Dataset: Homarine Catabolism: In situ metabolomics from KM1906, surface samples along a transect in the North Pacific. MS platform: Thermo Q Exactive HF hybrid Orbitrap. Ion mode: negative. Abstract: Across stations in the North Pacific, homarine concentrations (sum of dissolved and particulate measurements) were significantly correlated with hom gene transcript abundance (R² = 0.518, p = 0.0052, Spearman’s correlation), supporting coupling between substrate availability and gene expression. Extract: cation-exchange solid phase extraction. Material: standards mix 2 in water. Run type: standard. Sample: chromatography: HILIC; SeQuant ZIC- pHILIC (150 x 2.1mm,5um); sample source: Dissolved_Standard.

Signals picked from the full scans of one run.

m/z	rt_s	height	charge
109.028	261	1.3e6	-
61.987	262	2.0e6	-
108.021	262	1.1e6	1
61.001	264	3.6e5	-
115.039	265	6.2e5	1
80.964	269	9.5e5	-
61.987	270	1.8e6	-
135.030	271	9.0e5	-
266.090	271	6.8e5	-
109.028	272	8.7e5	-
134.046	273	7.9e6	-
106.040	274	1.5e6	-
107.035	274	4.1e5	-
135.050	275	4.5e5	-
116.927	276	8.6e5	-
79.956	278	5.8e5	-
61.017	278	5.8e5	-
282.962	280	6.2e5	-
376.093	281	1.2e6	-
240.982	281	5.2e5	-
108.995	282	1.3e7	-
110.991	282	7.0e5	-
61.987	283	1.7e6	-
61.017	285	4.6e5	-
109.999	286	3.9e5	-
73.028	288	8.7e5	-
61.987	291	1.9e6	-
61.987	296	1.6e6	-
394.002	297	4.2e5	-
61.001	300	3.9e5	-
80.964	302	1.1e6	-
126.904	303	4.7e7	-
188.905	303	1.8e6	-
226.830	303	5.3e5	-
276.799	304	4.4e5	-
500.977	304	4.1e5	-
80.964	306	1.0e6	-
300.870	306	5.1e5	-
106.040	308	1.1e6	-
211.912	308	4.8e5	-
